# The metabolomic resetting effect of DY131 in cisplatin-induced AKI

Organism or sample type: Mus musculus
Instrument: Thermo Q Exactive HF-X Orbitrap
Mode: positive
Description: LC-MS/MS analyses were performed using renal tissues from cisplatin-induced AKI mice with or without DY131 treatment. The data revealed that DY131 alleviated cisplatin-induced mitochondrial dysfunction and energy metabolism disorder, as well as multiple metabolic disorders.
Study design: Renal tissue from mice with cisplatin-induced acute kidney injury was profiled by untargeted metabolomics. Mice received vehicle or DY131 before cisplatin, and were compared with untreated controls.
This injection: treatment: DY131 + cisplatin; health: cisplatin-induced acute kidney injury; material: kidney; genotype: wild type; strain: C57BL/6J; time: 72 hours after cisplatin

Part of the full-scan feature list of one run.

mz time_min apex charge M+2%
429.4 0.38 4.3e5 1 -
369.3 0.43 7.2e5 1 -
134.1 0.48 4.6e6 1 -
812.7 0.51 3.2e6 1 15
795.6 0.51 2.3e6 1 18
610.2 0.51 5.3e5 1 -
663.4 0.52 4.3e6 1 12
197.1 0.52 2.2e6 1 -
730.5 0.52 1.4e6 1 -
536.2 0.52 7.5e5 1 -
680.5 0.52 6.8e5 1 -
682.5 0.52 6.8e5 - -
706.5 0.52 5.9e5 - -
658.5 0.52 5.7e5 1 -
446.4 0.54 3.2e6 1 -
429.4 0.54 2.8e6 - -
718.6 0.54 2.0e6 1 19
430.4 0.54 1.5e6 1 -
428.4 0.54 1.2e6 - -
369.3 0.55 6.5e6 1 -
408.3 0.55 7.0e5 - -
338.3 0.57 1.0e7 - -
520.5 0.57 6.0e6 1 -
376.3 0.57 3.2e6 1 -
282.3 0.57 3.0e6 1 -
628.6 0.57 2.0e6 1 -
262.3 0.57 2.0e6 1 -
646.6 0.57 1.9e6 - -
226.2 0.57 1.2e6 1 -
350.3 0.57 1.2e6 - -
485.3 0.57 1.1e6 - -
244.2 0.57 8.4e5 - -
333.3 0.57 7.9e5 - -
264.3 0.57 7.5e5 1 -
630.6 0.57 6.8e5 1 -
648.6 0.57 6.3e5 1 -
336.3 0.57 5.0e5 - -
209.2 0.57 4.0e5 - -
144.1 0.58 3.7e7 1 10
536.5 0.58 8.4e6 1 -
519.5 0.58 5.4e6 - -
538.5 0.58 3.4e6 1 -
280.3 0.58 1.5e6 1 -
256.3 0.58 9.4e5 - -
352.3 0.58 6.3e5 - -
421.3 0.58 5.5e5 - -
439.4 0.58 5.0e5 - -
434.3 0.58 4.3e5 - -
294.2 0.60 6.7e5 - -
324.3 0.60 6.4e5 - -
436.3 0.60 6.1e5 - -
279.2 0.60 6.0e5 - -
297.3 0.60 5.5e5 - -
386.3 0.61 1.7e7 1 -
884.5 0.61 1.3e7 1 -
228.2 0.61 4.4e6 1 -
867.5 0.61 3.6e6 - -
361.3 0.61 2.1e6 1 14
120.1 0.61 9.3e5 - -
91.1 0.61 7.6e5 - -
118.1 0.61 6.6e5 - -
198.1 0.61 5.7e5 - -
86.1 0.61 5.0e5 - -
483.4 0.61 4.7e5 - -
337.3 0.63 9.7e6 - -
577.5 0.63 9.2e6 - -
288.3 0.63 5.9e6 1 -
339.3 0.63 5.3e6 1 -
316.3 0.63 3.0e6 - -
603.5 0.63 1.8e6 1 -
132.1 0.63 1.4e6 - -
245.2 0.63 7.2e5 - -
208.2 0.63 6.9e5 - -
203.1 0.63 6.4e5 - -
818.6 0.64 2.4e7 1 22
816.6 0.64 9.9e6 - -
814.6 0.64 2.4e6 - -
856.6 0.64 9.4e5 - -
102.1 0.64 7.8e5 - -
792.6 0.66 7.6e7 1 16
806.6 0.66 5.8e7 1 -
810.6 0.66 1.2e7 1 -
834.6 0.66 9.4e6 1 -
830.6 0.66 5.6e6 1 -
832.6 0.66 5.5e6 1 -
790.6 0.66 4.8e6 - -
766.6 0.66 4.0e6 1 -
774.5 0.66 1.6e6 1 -
778.6 0.66 1.3e6 - -
184.1 0.66 1.1e6 - -
804.5 0.66 9.6e5 - -
772.5 0.66 6.5e5 1 -
782.6 0.67 2.2e7 1 -
768.6 0.67 5.7e6 1 20
780.5 0.67 3.0e6 - -
764.6 0.67 1.8e6 1 -
748.5 0.67 9.0e5 1 -
884.5 0.73 9.0e5 - -
385.3 0.75 3.6e6 1 -
145.0 0.78 1.5e6 - -
337.3 0.78 1.3e6 1 -
339.3 0.78 7.1e5 - -
122.1 0.79 5.7e6 - -
95.1 0.79 4.1e5 - -
104.1 0.82 1.8e6 - -
173.1 0.84 8.1e5 - -
212.2 0.84 4.5e5 - -
134.1 0.85 1.0e6 - -
90.1 0.87 1.5e6 - -
175.1 0.87 9.2e5 - -
194.1 0.91 6.4e5 - -
316.3 0.93 5.8e5 - -
108.1 0.94 9.7e6 1 -
125.1 0.94 7.8e6 1 -
781.6 0.94 9.4e5 - -
288.3 0.99 2.8e6 1 -
134.1 1.00 4.9e6 - -
96.0 1.00 8.1e5 - -
878.6 1.00 5.8e5 1 -
123.1 1.02 6.1e8 1 -
164.1 1.02 3.9e6 1 -
785.6 1.02 3.2e6 - -
119.1 1.02 2.4e6 - -
122.7 1.02 1.4e6 - -
80.0 1.02 1.3e6 - -
274.3 1.02 9.7e5 - -
756.6 1.02 4.2e5 - -
786.6 1.03 5.3e6 1 -
120.1 1.03 1.5e6 - -
246.2 1.03 6.1e5 - -
758.6 1.05 1.8e7 1 -
760.6 1.05 7.4e6 1 -
816.6 1.05 4.7e6 1 -
854.6 1.05 2.0e6 1 26
577.5 1.05 1.8e6 1 -
744.6 1.05 1.7e6 1 -
814.6 1.05 1.3e6 - -
746.6 1.05 8.9e5 1 -
792.6 1.06 3.2e7 1 17
818.6 1.06 1.3e7 1 22
834.6 1.06 4.6e6 1 28
832.6 1.06 2.9e6 1 -
734.6 1.06 2.9e6 1 15
830.6 1.06 2.8e6 1 -
790.6 1.06 2.4e6 - -
130.1 1.06 1.3e6 - -
732.6 1.06 8.1e5 1 -
184.1 1.06 6.3e5 - -
774.5 1.08 1.3e6 1 -
87.1 1.08 6.7e5 - -
795.6 1.17 1.3e6 - -
145.0 1.18 1.6e6 - -
772.5 1.21 6.1e5 - -
778.6 1.23 5.3e5 1 -
111.1 1.24 1.2e7 1 -
101.1 1.24 4.8e5 - -
97.0 1.27 4.4e5 - -
87.1 1.29 5.5e5 - -
110.1 1.32 8.9e5 - -
147.1 1.35 7.6e5 - -
282.3 1.41 3.1e6 1 -
300.3 1.41 2.4e6 1 -
750.5 1.41 6.7e5 - -
153.1 1.42 2.3e6 1 -
280.3 1.46 2.0e6 1 -
161.1 1.52 6.0e5 - -
795.6 1.55 1.1e6 - -
250.1 1.56 3.5e6 1 -
298.1 1.59 3.3e6 1 -
136.1 1.61 1.2e6 - -
87.1 1.61 7.8e5 - -
791.6 1.68 6.5e5 - -
795.6 1.83 8.4e5 - -
246.2 1.92 5.3e5 1 -
766.5 2.08 2.7e6 - -
764.5 2.08 1.2e6 - -
724.5 2.08 1.1e6 1 -
781.6 2.09 9.2e5 - -
765.5 2.14 6.1e5 - -
244.3 2.18 4.6e5 - -
767.5 2.20 1.2e6 - -
770.6 2.30 6.5e5 - -
784.6 2.32 6.8e6 - -
787.6 2.32 2.9e6 - -
145.0 2.32 1.2e6 - -
147.0 2.32 5.1e5 1 -
786.6 2.36 6.1e6 - -
785.6 2.36 3.0e6 - -
744.6 2.36 2.3e6 1 -
740.5 2.36 2.1e6 1 -
788.6 2.36 1.4e6 - -
756.6 2.36 6.1e5 - -
812.6 2.36 5.7e5 - -
177.1 2.36 4.5e5 - -
758.6 2.38 2.3e7 1 -
746.6 2.38 1.3e6 - -
781.6 2.38 6.9e5 - -
136.1 2.38 3.9e5 - -
789.6 2.41 5.3e5 - -
128.1 2.42 1.0e6 - -
